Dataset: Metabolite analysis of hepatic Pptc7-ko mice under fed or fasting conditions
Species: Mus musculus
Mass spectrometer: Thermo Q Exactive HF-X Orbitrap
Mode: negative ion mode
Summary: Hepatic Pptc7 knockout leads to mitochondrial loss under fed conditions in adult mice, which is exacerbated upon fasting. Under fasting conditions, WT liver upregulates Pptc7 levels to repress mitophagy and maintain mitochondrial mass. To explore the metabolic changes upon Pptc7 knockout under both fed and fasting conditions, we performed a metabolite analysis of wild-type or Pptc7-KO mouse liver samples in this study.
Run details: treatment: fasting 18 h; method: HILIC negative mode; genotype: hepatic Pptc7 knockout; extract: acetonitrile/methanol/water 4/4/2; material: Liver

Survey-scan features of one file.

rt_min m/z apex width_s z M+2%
10.79 217.9912 1.2e6 3 - -
10.79 210.9310 1.0e6 4 - -
10.79 154.8757 9.3e5 8 - -
10.79 618.0853 9.0e5 4 - -
10.79 384.9563 8.2e5 3 - -
10.79 311.9013 8.0e5 5 - -
10.79 293.8908 7.8e5 4 - -
10.79 130.0615 7.3e5 3 - -
10.79 132.6396 6.6e5 4 - -
10.79 286.9117 6.5e5 3 - -
10.80 235.9531 5.0e6 5 - -
10.80 231.0982 2.2e6 5 - -
10.80 155.1244 6.5e5 9 - -
10.81 84.9501 3.1e6 4 - -
10.81 91.0291 1.1e6 10 - -
10.81 216.0983 6.3e5 3 - -
10.82 161.0558 4.9e6 4 1 -
10.82 122.9747 7.6e5 3 - -
10.82 386.9689 7.4e5 3 - -
10.82 317.1350 2.7e6 4 1 -
10.82 133.1144 1.8e6 3 - -
10.82 113.0345 8.7e5 3 - -
10.83 314.9648 1.6e6 7 - -
10.83 180.9898 7.5e5 4 - -
10.83 426.9124 7.1e5 9 - -
10.83 144.0769 6.6e5 4 - -
10.83 300.1085 5.9e5 4 - -
10.84 156.0267 3.1e6 4 - -
10.84 272.8829 2.2e6 5 - -
10.84 173.0810 1.7e6 6 1 -
10.84 207.9550 1.7e6 3 - -
10.84 247.9896 1.6e6 4 - -
10.84 228.0483 1.5e6 5 - -
10.84 574.0591 1.4e6 4 1 -
10.84 306.1192 1.0e6 3 - -
10.84 397.9880 9.2e5 5 1 -
10.84 187.0967 7.6e5 6 - -
10.85 170.0117 4.7e6 4 - -
10.85 643.0248 2.4e6 3 1 -
10.85 195.9051 1.5e6 8 - -
10.85 316.1761 1.3e6 6 1 -
10.85 721.0028 1.3e6 3 - -
10.85 320.0107 1.2e6 6 - -
10.85 216.0507 9.8e5 3 - -
10.85 278.0877 9.5e5 4 - -
10.85 593.0425 9.2e5 3 - -
10.85 603.0036 8.2e5 3 - -
10.85 323.0281 7.0e5 4 - -
10.85 330.0139 6.8e5 3 - -
10.85 584.0214 6.8e5 3 - -
10.85 114.0187 6.8e5 8 - -
10.85 162.0399 6.1e5 8 - -
10.85 272.0540 6.0e5 4 - -
10.85 350.8601 5.9e5 5 - -
10.86 279.0718 1.7e6 4 1 -
10.86 462.0314 1.4e6 4 1 16
10.86 221.0661 1.4e6 5 - -
10.86 136.9637 1.3e6 4 - -
10.86 422.0869 8.6e5 3 - -
10.86 245.1137 6.0e5 4 - -
10.86 75.0207 6.0e5 5 - -
10.87 268.0493 5.4e6 4 1 6
10.87 168.0269 3.2e6 5 - -
10.87 147.0419 1.7e6 5 - -
10.87 315.0807 1.6e6 4 - -
10.87 129.0184 1.4e6 7 - -
10.87 485.1013 9.1e5 5 - -
10.87 335.0646 8.1e5 4 - -
10.87 309.0827 7.6e5 4 - -
10.88 159.0288 1.1e6 5 - -
10.88 133.0423 1.1e6 5 - -
10.88 74.0125 7.3e5 5 - -
10.88 99.0077 6.1e5 5 - -
10.89 115.0390 2.5e6 5 - -
10.89 613.1396 1.6e6 5 1 -
10.89 245.9706 1.2e6 5 - -
10.89 183.9700 7.4e5 5 - -
10.89 74.0642 6.3e5 6 - -
10.90 254.9907 4.0e6 3 - -
10.90 133.1111 1.5e6 3 - -
10.90 132.9859 1.4e6 8 - -
10.90 406.0921 1.1e6 3 - -
10.90 85.0284 1.0e6 3 - -
10.90 265.0562 9.0e5 3 - -
10.90 836.0669 8.2e5 2 - -
10.90 624.5658 7.0e5 4 2 -
10.90 85.0033 6.6e5 57 - -
10.91 355.0878 3.2e6 4 1 -
10.91 394.1255 1.1e6 3 - -
10.91 78.9579 1.0e6 7 - -
10.91 562.0356 9.1e5 4 - -
10.91 96.9683 8.1e5 3 - -
10.92 662.6028 1.6e6 3 - -
10.92 408.0108 8.3e5 3 - -
10.92 207.0140 6.9e5 8 - -
10.93 349.0431 2.3e6 4 - -
10.93 254.9813 2.1e6 4 - -
10.93 231.0870 2.0e6 3 - -
10.93 267.0655 2.0e6 5 - -
10.93 85.0284 1.0e6 2 - -
10.93 380.1017 8.1e5 4 - -
10.93 246.0169 6.7e5 11 - -
10.93 653.1391 6.4e5 6 - -
10.94 222.0437 4.1e6 3 - -
10.94 78.9578 3.8e6 2 - -
10.94 249.0548 3.4e6 3 1 -
10.94 345.7177 8.6e5 4 - -
10.94 344.4804 1.3e6 4 - -
10.94 211.0008 1.1e6 4 - -
10.94 480.0770 1.1e6 5 - -
10.94 372.0514 8.3e5 4 - -
10.94 409.0511 5.9e5 4 - -
10.95 346.4679 5.2e6 2 1 -
10.95 715.1005 2.3e6 4 1 -
10.95 368.0374 1.6e6 5 - -
10.95 450.0284 1.5e6 4 - -
10.95 96.9685 1.3e6 4 - -
10.95 91.0290 8.1e5 3 - -
10.96 346.4813 2.0e6 4 - -
10.96 258.0380 1.8e6 5 - -
10.97 445.9806 4.7e6 6 1 -
10.97 135.0288 3.8e6 11 - -
10.97 134.0460 3.8e6 7 - -
10.97 350.0912 3.4e6 4 - -
10.97 554.1361 3.0e6 3 1 -
10.97 352.0706 2.0e6 4 - -
10.97 209.0297 1.5e6 7 - -
10.97 523.9575 1.0e6 6 - -
10.97 444.0319 6.1e5 4 - -
10.98 195.0503 5.7e6 14 - -
10.98 175.0352 5.6e6 3 - -
10.98 621.0375 5.0e6 3 1 6
10.98 698.1609 4.8e6 2 1 -
10.98 753.0861 2.7e6 4 1 -
10.98 310.0148 2.5e6 3 - -
10.98 520.0208 2.4e6 4 1 -
10.98 419.0133 2.0e6 3 2 -
10.98 343.0210 1.9e6 4 2 -
10.98 287.1359 1.7e6 4 - -
10.98 165.0395 1.4e6 8 - -
10.98 402.9945 1.1e6 2 - -
10.98 341.0907 1.1e6 3 - -
10.98 687.0506 9.0e5 4 - -
10.98 208.0278 8.7e5 5 - -
10.98 528.0067 8.0e5 2 - -
10.99 120.9703 4.5e6 3 - -
10.99 135.0174 2.2e6 5 - -
10.99 71.0127 1.9e6 7 - -
10.99 235.0389 8.0e5 4 - -
11.00 173.0559 4.0e6 6 1 -
11.00 579.9875 1.3e6 5 1 -
11.00 597.9981 1.1e6 4 1 -
11.01 331.1257 5.4e6 4 1 -
11.01 208.9339 4.6e6 2 - -
11.01 313.9307 2.8e6 2 - -
11.01 210.9311 1.7e6 2 - -
11.01 133.1115 1.6e6 4 - -
11.01 146.9649 1.3e6 4 - -
11.01 306.0653 1.3e6 3 - -
11.01 91.0291 1.0e6 9 - -
11.01 324.0329 9.9e5 4 - -
11.01 286.9118 9.8e5 2 - -
11.01 236.9527 8.9e5 2 - -
11.01 135.9700 7.9e5 8 - -
11.01 130.9563 7.3e5 6 - -
11.01 396.8647 6.9e5 3 - -
11.01 454.5716 6.7e5 3 - -
11.01 237.9498 6.3e5 2 - -
11.01 675.9749 6.3e5 2 - -
11.01 313.1151 6.1e5 4 - -
11.01 256.9190 6.0e5 3 - -
11.02 272.8830 5.0e6 5 - -
11.02 116.9275 5.0e6 4 - -
11.02 370.8683 4.1e6 3 1 16
11.02 336.8982 3.3e6 5 1 11
11.02 343.0907 2.5e6 5 1 -
11.02 134.8936 2.0e6 4 - -
11.02 293.8908 1.9e6 4 - -
11.02 467.0905 9.6e5 4 - -
11.02 322.0597 9.3e5 4 - -
11.02 430.8351 9.2e5 2 - -
11.02 273.8829 9.1e5 5 - -
11.02 335.9019 8.7e5 4 - -
11.02 217.0711 7.5e5 5 - -
11.03 292.9456 5.6e6 4 - -
11.03 195.9051 4.7e6 5 1 -
11.03 236.9875 3.8e6 6 - -
11.03 234.9211 3.7e6 5 - -
11.03 304.1147 3.3e6 5 1 -
11.03 183.0056 3.1e6 3 - -
11.03 260.9834 2.8e6 3 - -
11.03 449.0651 2.0e6 2 - -
11.03 196.9027 1.5e6 3 - -
11.03 192.9106 1.4e6 5 - -
11.03 264.1087 1.1e6 4 - -
11.03 294.8876 1.1e6 4 - -
11.03 293.9451 8.0e5 4 - -
11.03 338.9611 7.5e5 3 - -
11.03 274.8802 6.7e5 5 - -
11.03 116.9819 6.6e5 7 - -
11.03 324.0933 6.6e5 3 - -
11.03 76.9689 6.5e5 20 - -
11.04 175.9361 5.7e6 3 - -
11.04 254.9110 3.9e6 3 - -
11.04 348.9023 3.5e6 4 - -
11.04 79.9563 3.3e6 4 - -
11.04 178.9624 2.2e6 3 - -
11.04 156.9260 1.9e6 3 - -
11.04 444.0227 1.8e6 4 - -
11.04 176.9406 1.6e6 2 - -
11.04 272.9215 1.3e6 3 - -
11.04 271.9246 1.1e6 2 1 -
11.04 114.9353 7.6e5 7 - -
11.04 423.0647 7.2e5 6 2 -
11.04 408.8687 7.1e5 3 - -
11.05 404.0504 5.6e6 3 1 -
11.05 253.9139 3.6e6 4 1 8
11.05 330.8919 3.6e6 4 1 14
11.05 166.0171 2.6e6 5 - -
11.05 420.1079 2.0e6 4 1 -
11.05 430.0768 1.5e6 3 - -
11.05 348.0526 8.6e5 9 - -
11.05 318.1191 8.5e5 5 - -
11.05 392.1134 5.9e5 5 - -
11.06 495.1011 2.4e6 4 - -
11.06 334.0262 1.7e6 8 1 -
11.06 259.9865 1.5e6 7 - -
11.06 322.0443 1.5e6 4 - -
11.06 262.0388 1.0e6 4 - -
11.06 565.1790 7.2e5 3 - -
11.06 415.0658 7.1e5 3 - -
11.06 85.0284 7.0e5 4 - -
11.07 253.0384 5.7e6 3 1 4
11.07 332.1097 3.7e6 3 1 -
11.07 280.0105 3.5e6 3 - -
11.07 216.9088 2.2e6 3 - -
11.07 258.0288 1.2e6 3 - -
11.07 312.8813 9.1e5 3 - -
11.07 267.0274 7.4e5 3 - -
11.07 412.0036 7.1e5 3 - -
11.07 197.9855 6.9e5 4 - -
11.07 272.0554 3.6e6 3 - -
11.07 317.0987 3.1e6 3 - -
11.07 129.0183 1.6e6 5 - -
11.07 536.0686 1.2e6 3 - -
11.08 294.0376 2.6e6 3 - -
11.08 469.5492 1.9e6 2 2 -
11.08 175.0848 1.9e6 4 - -
11.08 256.0910 1.8e6 4 - -
11.08 220.0277 1.8e6 6 - -
11.08 298.0694 1.8e6 4 - -
11.08 214.0479 1.6e6 3 - -
11.08 303.0833 1.1e6 6 - -
11.08 159.5662 9.1e5 4 - -
11.08 351.1045 8.1e5 3 - -
11.08 382.5500 7.9e5 3 - -
11.08 339.0753 7.0e5 5 - -
11.08 478.5546 6.3e5 4 - -
11.08 283.0489 6.1e5 5 - -
11.09 349.1837 4.8e6 3 1 -
11.09 157.0611 1.8e6 4 - -
11.09 160.5572 8.5e5 4 - -
11.10 335.1568 5.3e6 4 1 -
11.10 114.0550 3.4e6 6 - -
11.10 175.0238 3.0e6 4 - -
11.10 357.1388 3.0e6 4 1 -
11.10 371.1655 1.6e6 3 - -
11.10 96.0444 1.3e6 4 - -
11.10 143.0338 1.2e6 6 - -
11.10 237.0836 1.2e6 4 - -
11.10 198.0167 1.1e6 6 - -
11.10 321.1297 8.8e5 4 - -
11.10 223.0568 8.3e5 3 - -
11.10 159.4578 6.8e5 4 - -
11.10 242.0642 6.8e5 6 - -
11.11 161.0577 4.8e6 5 - -
11.11 343.1118 3.5e6 4 1 -
11.11 202.0171 1.8e6 6 - -
11.11 160.6637 1.1e6 3 - -
11.11 96.0080 6.1e5 5 - -
11.12 271.0568 3.6e6 4 - -
11.12 185.0558 1.0e6 5 - -
11.12 203.0917 6.2e5 4 - -
11.13 203.0666 2.8e6 5 - -
11.13 332.1709 2.6e6 5 1 -
11.13 506.0787 2.4e6 3 - -
11.13 189.0761 2.1e6 5 - -
11.13 498.1239 1.1e6 3 - -
11.13 484.0972 1.0e6 2 - -
11.13 528.0603 8.4e5 2 - -
11.13 129.0547 8.4e5 9 - -
11.14 420.9950 1.6e6 5 - -
11.14 669.0462 9.7e5 3 - -
11.14 111.0185 6.3e5 2 - -
11.15 707.0311 3.3e6 3 1 -
11.15 345.0101 2.8e6 3 - -
11.15 113.9355 1.9e6 2 - -
11.15 79.9562 1.7e6 3 - -
11.15 322.6513 1.4e6 3 - -
11.15 280.0225 1.3e6 4 - -
11.15 323.4002 1.0e6 4 - -
11.15 211.0006 1.0e6 4 - -
11.15 427.0012 9.8e5 3 - -
11.15 405.0308 9.2e5 3 - -
11.15 321.6088 6.5e5 2 - -
11.16 496.9936 4.4e6 2 1 -
11.16 500.9308 2.5e6 3 1 -
11.16 556.9602 1.9e6 3 1 -
11.16 574.9708 1.7e6 2 - -
11.16 422.5285 1.4e6 3 - -
11.16 504.9790 1.2e6 3 - -
11.16 171.0401 1.2e6 6 - -
11.16 582.9567 8.5e5 2 - -
11.16 324.4568 7.8e5 2 - -
11.16 135.9700 7.6e5 40 - -
11.16 652.9480 7.1e5 2 - -
11.16 274.0927 6.6e5 4 - -
11.16 159.0653 6.6e5 6 - -
11.16 349.0256 6.3e5 5 - -
11.16 538.9493 6.2e5 3 - -
11.16 243.0270 6.0e5 2 - -
11.17 435.0204 3.6e6 3 - -
11.17 236.9874 2.9e6 7 - -
11.17 239.0227 2.6e6 3 - -
11.17 284.9500 2.6e6 3 - -
11.17 424.0329 2.4e6 7 1 -
11.17 269.0333 2.0e6 3 - -
11.17 235.9531 1.8e6 7 - -
11.17 208.9339 1.8e6 3 - -
11.17 91.0291 1.2e6 12 - -
11.17 440.9042 1.2e6 3 - -
11.17 272.0538 1.0e6 3 - -
11.17 276.9311 9.9e5 8 - -
11.17 213.0164 9.8e5 4 - -
11.17 335.9016 9.8e5 7 - -
11.17 235.9911 9.7e5 7 - -
11.17 262.0566 9.6e5 3 - -
11.17 210.9311 8.1e5 3 - -
11.17 285.0281 6.5e5 2 - -
11.17 314.9651 6.2e5 6 - -
11.18 362.9276 5.8e6 3 1 13
11.18 189.9613 5.4e6 3 - -
11.18 88.9869 5.4e6 5 - -
11.18 188.0557 5.1e6 8 1 -
11.18 210.9099 5.0e6 3 - -
11.18 344.9170 4.3e6 3 1 -
11.18 326.9062 3.8e6 3 1 13
11.18 336.8981 3.4e6 7 1 15
11.18 267.9389 2.8e6 3 1 -
11.18 268.9363 2.3e6 3 - -
11.18 222.9773 2.3e6 3 - -
11.18 554.9539 1.9e6 3 - -
11.18 304.1034 1.6e6 3 - -
11.18 156.9354 1.5e6 3 - -
11.18 196.9026 1.4e6 8 - -
11.18 295.0331 1.4e6 3 - -
11.18 196.8942 1.1e6 3 - -
11.18 279.5660 1.0e6 4 - -
11.18 270.9251 1.0e6 4 - -
11.18 248.9289 9.6e5 3 - -
11.18 158.9381 7.7e5 24 - -
11.18 370.9128 6.8e5 3 - -
11.18 99.0076 6.1e5 10 - -
11.18 258.9207 5.9e5 9 - -
11.19 300.5021 2.8e6 4 2 -
11.19 492.0665 2.4e6 4 1 -
11.19 252.9144 1.8e6 5 - -
11.19 264.9337 1.5e6 3 - -
11.19 170.9511 1.4e6 3 - -
11.19 131.0452 1.2e6 4 - -
11.19 420.8881 1.2e6 2 - -
11.19 296.0443 1.1e6 4 - -
11.19 290.9940 7.8e5 6 - -
11.19 366.8648 6.7e5 2 - -
11.20 140.9601 1.9e6 3 - -
11.20 313.0595 1.0e6 4 - -
11.20 598.0008 7.9e5 3 - -
11.20 307.9877 6.7e5 3 - -
11.20 578.1254 6.0e5 3 - -
11.21 340.9962 2.1e6 3 2 -
11.21 152.0014 1.7e6 9 - -
11.21 260.0773 1.4e6 4 - -
11.21 386.9830 1.4e6 5 2 -
11.21 734.9817 1.4e6 3 - -
11.21 85.0284 1.3e6 5 - -
11.21 638.9927 1.2e6 3 - -
11.21 200.9931 1.2e6 3 - -
11.21 499.0599 1.2e6 3 - -
11.21 99.0077 1.1e6 3 - -
11.21 327.9981 8.6e5 3 - -
11.21 379.9848 7.2e5 3 - -
11.21 309.9879 6.8e5 3 - -
11.21 616.9809 6.6e5 3 - -
11.21 359.9888 6.5e5 3 - -
11.21 111.0188 6.0e5 6 - -
11.21 290.0879 4.7e6 4 1 -
11.21 166.0171 3.8e6 9 - -
11.21 254.9907 1.0e6 3 - -
11.21 525.9812 9.7e5 4 - -
11.21 463.9777 7.5e5 4 - -
